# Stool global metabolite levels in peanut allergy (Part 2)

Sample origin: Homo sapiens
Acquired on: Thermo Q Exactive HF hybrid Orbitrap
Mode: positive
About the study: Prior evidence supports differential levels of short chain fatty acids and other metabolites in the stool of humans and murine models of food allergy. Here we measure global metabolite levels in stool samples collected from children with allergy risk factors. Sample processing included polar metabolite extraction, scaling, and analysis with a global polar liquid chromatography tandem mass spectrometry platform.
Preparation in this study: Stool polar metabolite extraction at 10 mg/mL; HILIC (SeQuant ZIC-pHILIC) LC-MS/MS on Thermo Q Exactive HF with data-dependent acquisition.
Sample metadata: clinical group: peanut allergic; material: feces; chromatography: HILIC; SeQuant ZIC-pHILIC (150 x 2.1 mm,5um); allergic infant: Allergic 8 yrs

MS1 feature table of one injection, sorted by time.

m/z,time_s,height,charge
198.0878,527,1.4e5,-
258.1798,527,1.1e5,-
331.1881,527,1.1e5,-
152.0710,527,1.1e5,-
297.0892,528,5.4e5,1
234.0964,528,3.5e5,-
216.0873,528,3.2e5,-
228.1242,528,2.3e5,-
255.1326,528,2.0e5,-
162.0766,528,1.7e5,-
230.1490,528,1.2e5,-
230.1137,530,6.3e5,1
178.0905,530,2.6e5,-
144.9825,530,2.5e5,-
227.1392,530,2.0e5,-
126.0554,530,1.9e5,-
274.1382,530,1.8e5,-
250.1119,530,1.6e5,-
250.1095,530,1.6e5,-
192.0866,530,1.4e5,-
303.1185,530,1.2e5,-
244.0802,531,6.3e5,-
255.1083,531,2.7e5,-
221.1142,531,2.2e5,-
254.1035,531,2.1e5,-
210.0770,531,2.0e5,-
321.1571,531,1.9e5,-
195.0863,531,1.4e5,-
284.1695,533,6.0e5,-
313.1742,533,5.6e5,1
258.0984,533,3.4e5,-
214.1184,533,3.2e5,-
178.1078,533,3.0e5,-
255.1065,533,2.7e5,-
304.1405,533,1.9e5,-
276.1539,533,1.8e5,-
231.0972,533,1.5e5,-
313.1768,534,7.0e5,1
225.0863,534,5.6e5,1
217.0690,534,4.9e5,-
139.0183,534,4.9e5,-
270.1172,534,3.8e5,-
242.1033,534,3.7e5,-
216.0870,534,3.6e5,-
270.1196,534,3.5e5,-
244.1302,534,3.5e5,-
214.1193,534,3.4e5,-
349.1774,534,3.1e5,1
254.1010,534,2.8e5,-
231.1046,534,2.7e5,-
258.0959,534,2.5e5,-
321.1540,534,2.4e5,-
205.0908,534,2.3e5,-
276.1567,534,2.3e5,-
312.1627,534,2.1e5,-
275.0721,534,2.0e5,-
213.0987,534,2.0e5,-
227.1036,534,1.8e5,-
164.0925,534,1.5e5,-
152.0570,534,1.4e5,-
173.0927,534,1.3e5,-
288.1062,534,1.2e5,-
290.1219,534,1.2e5,-
210.1131,534,1.2e5,-
227.1399,534,1.2e5,-
88.0764,534,1.2e5,-
211.1082,534,1.1e5,-
201.0875,535,5.1e5,-
118.1095,535,4.7e5,-
189.1240,535,1.9e5,-
210.1310,535,1.8e5,-
232.1554,535,1.5e5,-
126.0556,535,1.4e5,-
294.1678,535,1.3e5,-
238.1086,535,1.2e5,-
286.1382,535,1.2e5,-
349.1740,536,3.7e5,1
241.1194,536,2.4e5,-
275.0749,536,2.2e5,-
226.1175,536,2.1e5,-
215.1037,536,2.1e5,-
169.0588,536,1.7e5,-
184.0719,536,1.5e5,-
170.0818,536,1.5e5,-
248.6123,536,1.5e5,-
269.1116,536,1.4e5,-
285.1546,536,1.1e5,-
225.0878,538,5.4e5,-
202.1067,538,4.5e5,-
206.1032,538,3.4e5,-
226.1197,538,3.1e5,-
267.1350,538,2.9e5,-
242.1010,538,2.7e5,-
169.0976,538,2.3e5,-
161.0924,538,2.2e5,-
187.1084,538,2.0e5,-
232.1532,538,1.8e5,-
236.1117,538,1.4e5,-
297.1541,538,1.3e5,-
97.9920,538,1.1e5,-
296.1671,539,6.9e5,1
159.1131,539,4.0e5,-
267.1325,539,3.0e5,-
172.1083,539,2.8e5,-
264.1571,539,2.5e5,-
238.1062,539,1.9e5,-
248.6098,539,1.7e5,-
299.1591,539,1.4e5,-
287.1611,539,1.2e5,-
302.1365,539,1.2e5,-
146.9809,539,1.2e5,-
191.1031,539,1.2e5,-
294.1645,539,1.1e5,-
170.0928,540,4.5e5,-
84.0814,540,2.9e5,-
216.1220,540,2.5e5,-
161.0925,540,2.2e5,-
272.1342,540,2.0e5,-
282.1325,540,1.9e5,-
180.0692,540,1.8e5,-
153.0913,540,1.1e5,-
298.1299,540,1.1e5,-
309.1821,540,1.1e5,-
239.1015,542,6.6e5,1
243.1328,542,4.5e5,-
288.2014,542,3.0e5,-
264.1539,542,2.3e5,-
349.1087,542,2.2e5,-
202.1439,542,1.7e5,-
331.1492,542,1.1e5,-
334.1841,543,5.0e5,1
194.1180,543,4.9e5,-
345.2004,543,4.7e5,-
339.1744,543,4.5e5,-
150.0586,543,4.4e5,-
172.1082,543,3.6e5,-
265.1533,543,2.2e5,-
282.1346,543,2.0e5,-
370.1700,543,1.8e5,-
184.0721,543,1.8e5,-
96.0813,543,1.7e5,-
251.1026,543,1.6e5,-
278.1223,543,1.6e5,-
241.0815,543,1.3e5,-
113.0348,543,1.2e5,-
145.0611,543,1.2e5,-
263.1094,543,1.2e5,-
100.1125,543,1.1e5,-
118.1326,545,5.3e5,-
202.1078,545,5.0e5,-
118.0713,545,4.0e5,-
118.0400,545,3.5e5,-
345.2036,545,3.0e5,-
216.1239,545,2.7e5,-
118.1017,545,2.6e5,-
273.1093,545,2.4e5,-
186.0766,545,2.3e5,-
306.1539,545,1.9e5,-
185.0917,545,1.4e5,-
118.1155,545,1.4e5,-
117.9961,545,1.4e5,-
334.1876,546,5.7e5,1
315.1900,546,5.6e5,-
339.1781,546,4.3e5,-
256.1191,546,3.8e5,-
334.1479,546,3.6e5,-
295.1304,546,3.1e5,-
72.0704,546,3.0e5,-
77.0919,546,2.9e5,-
288.2044,546,2.3e5,-
185.0926,546,2.3e5,-
216.1602,546,2.1e5,-
372.1840,546,2.1e5,-
241.1170,546,2.1e5,-
299.1700,546,1.6e5,-
298.1272,546,1.6e5,-
235.1663,546,1.5e5,-
72.0928,546,1.4e5,-
246.0383,548,6.0e5,1
189.0877,548,4.7e5,-
243.1350,548,4.6e5,-
335.1794,548,3.9e5,-
315.1926,548,3.8e5,-
118.3911,548,3.3e5,-
117.7833,548,3.2e5,3
117.8060,548,2.4e5,-
342.1368,548,2.4e5,-
123.0968,548,2.3e5,-
339.1902,548,2.3e5,-
183.0765,548,2.2e5,-
372.1872,548,2.0e5,-
118.3682,548,1.9e5,-
206.0450,548,1.9e5,-
225.0576,548,1.7e5,-
365.1903,548,1.7e5,-
240.0854,548,1.5e5,-
181.0971,548,1.4e5,-
224.1130,548,1.4e5,-
159.1132,550,7.3e5,-
246.0361,550,5.8e5,1
118.0405,550,4.7e5,-
200.0910,550,4.4e5,-
248.1115,550,4.3e5,-
273.1066,550,2.6e5,-
155.0816,550,2.4e5,-
349.1122,550,1.8e5,-
357.2001,550,1.7e5,-
146.0814,550,1.6e5,-
266.1224,550,1.4e5,-
190.1081,551,7.0e5,-
118.3922,551,5.2e5,-
116.0930,551,4.1e5,-
301.1773,551,3.2e5,-
150.0588,551,3.2e5,-
166.0867,551,3.2e5,-
171.1132,551,3.1e5,-
172.1085,551,2.8e5,-
260.1979,551,2.7e5,-
275.1249,551,2.5e5,-
183.0769,551,2.5e5,-
218.1145,551,2.4e5,-
250.1638,551,2.1e5,-
279.1195,551,2.1e5,-
292.1487,551,1.6e5,-
213.0995,551,1.6e5,-
144.1022,551,1.4e5,-
117.6879,551,1.4e5,-
222.1335,551,1.2e5,-
217.1539,553,7.4e5,-
300.1565,553,6.9e5,-
117.7820,553,6.2e5,-
300.3442,553,5.4e5,-
261.1455,553,5.0e5,-
200.0926,553,3.8e5,-
250.1658,553,3.7e5,-
333.1636,553,2.6e5,-
355.1856,553,2.4e5,-
316.1401,553,2.3e5,-
134.0814,553,2.3e5,-
283.1272,553,2.2e5,-
279.1175,553,2.1e5,-
260.1120,553,2.1e5,-
335.1825,553,2.0e5,-
118.1031,553,1.9e5,-
199.0962,553,1.9e5,-
217.1070,553,1.8e5,-
118.0415,553,1.8e5,-
231.1711,553,1.8e5,-
147.0476,553,1.6e5,-
133.0612,553,1.5e5,-
254.1380,553,1.5e5,-
236.1480,554,5.9e5,-
176.0923,554,5.6e5,-
261.1432,554,5.2e5,-
204.1220,554,4.4e5,-
164.0743,554,2.9e5,-
290.1775,554,2.6e5,-
141.0660,554,2.5e5,-
285.1428,554,2.2e5,-
313.1380,554,2.0e5,-
290.1226,554,1.8e5,-
198.1965,554,1.7e5,-
206.1032,554,1.6e5,-
116.1160,556,5.7e5,-
190.1066,556,4.9e5,-
204.1237,556,4.7e5,-
174.1128,556,4.2e5,-
275.1223,556,3.7e5,-
327.1927,556,3.6e5,-
301.1742,556,3.4e5,-
359.1941,556,3.3e5,-
359.1905,556,3.2e5,-
333.1668,556,3.2e5,-
339.1194,556,3.2e5,-
225.1235,556,2.9e5,-
216.0977,556,2.6e5,-
269.1136,556,2.4e5,-
283.1301,556,2.0e5,-
403.2051,556,1.9e5,-
240.1223,556,1.8e5,-
332.1709,556,1.6e5,-
330.1648,556,1.6e5,-
107.8621,556,1.4e5,-
230.1143,558,7.2e5,-
133.5845,558,6.8e5,-
210.1116,558,4.4e5,-
139.0182,558,4.4e5,-
412.2457,558,4.0e5,1
327.1896,558,3.8e5,-
131.0900,558,2.8e5,-
260.1955,558,2.7e5,-
228.0321,558,2.7e5,-
174.1492,558,2.4e5,-
337.1586,558,2.3e5,-
133.1057,558,2.0e5,-
251.1385,558,1.9e5,-
273.1095,558,1.8e5,-
412.2420,559,4.2e5,1
218.1126,559,2.7e5,-
339.1166,559,2.5e5,-
107.8667,559,1.5e5,-
116.1191,561,2.5e5,-
116.0374,561,2.0e5,-
266.1604,561,2.0e5,-
239.1377,562,7.0e5,-
157.0974,562,6.6e5,-
313.1742,562,6.5e5,-
115.7754,562,6.2e5,3
116.3678,562,5.7e5,-
297.1432,562,3.7e5,-
86.0971,562,3.1e5,-
312.1615,562,2.0e5,-
259.1640,564,6.1e5,-
272.1671,564,6.0e5,-
232.1361,564,5.8e5,-
259.1662,564,5.6e5,-
138.0529,564,4.0e5,-
377.1915,564,3.3e5,-
270.1339,564,3.0e5,-
329.1828,564,2.9e5,-
77.9358,564,2.0e5,-
86.3559,564,1.9e5,-
262.1297,565,7.3e5,-
121.0814,565,5.3e5,-
115.7976,565,5.3e5,-
277.0881,565,4.6e5,-
123.0442,565,4.4e5,-
428.2008,565,3.5e5,-
158.0925,565,2.7e5,-
77.9355,565,1.2e5,-
121.7753,565,1.1e5,-
116.3690,567,7.5e5,-
116.0859,567,5.7e5,-
116.0536,567,4.6e5,-
116.0436,567,3.8e5,-
204.1337,567,3.4e5,-
329.1809,567,3.3e5,-
243.1444,567,2.6e5,-
75.0763,567,2.4e5,-
116.1036,567,2.4e5,-
116.0989,567,2.3e5,-
327.1559,567,2.3e5,-
116.0223,567,2.3e5,-
237.1473,567,2.3e5,-
116.1051,567,2.1e5,-
116.0409,567,2.0e5,-
117.0968,568,4.0e5,-
248.1504,568,3.3e5,-
157.0977,570,7.4e5,-
204.1350,570,4.7e5,-
190.1444,570,4.6e5,-
347.1797,570,3.9e5,-
116.3453,570,3.8e5,-
158.0928,570,3.6e5,-
162.0765,570,3.6e5,-
244.1532,570,3.4e5,-
362.1696,570,3.1e5,-
355.1958,570,2.9e5,-
211.1060,570,2.8e5,-
343.1962,570,2.6e5,-
361.1952,570,2.3e5,-
219.1417,570,2.2e5,-
216.1343,570,2.0e5,-
511.1635,570,1.1e5,-
182.1254,572,5.9e5,-
246.1416,572,5.3e5,-
71.0692,572,4.4e5,-
91.0548,572,4.2e5,-
347.1834,572,3.5e5,-
232.1539,572,3.1e5,-
206.1021,572,2.9e5,-
204.0988,572,2.7e5,-
259.0915,572,2.5e5,-
259.1287,572,2.3e5,-
171.1495,572,2.1e5,-
246.1348,573,5.9e5,-
182.0364,573,5.7e5,-
181.1229,573,5.3e5,-
244.1554,573,4.4e5,-
210.0770,573,4.3e5,-
137.0793,573,3.0e5,-
314.2065,573,3.0e5,-
118.0655,573,2.9e5,-
196.0606,573,2.7e5,-
204.0975,573,2.1e5,-
77.9423,573,1.4e5,-
228.1229,573,1.2e5,-
204.1233,575,6.7e5,-
426.2107,575,6.6e5,1
270.1516,575,6.3e5,-
426.2152,575,6.1e5,1
170.0923,575,6.1e5,-
182.0373,575,5.7e5,-
116.0852,575,5.1e5,-
147.1214,575,5.0e5,-
163.1121,575,4.2e5,-
248.1480,575,3.8e5,-
210.0755,575,3.6e5,-
228.1309,575,3.1e5,-
297.1460,575,2.9e5,-
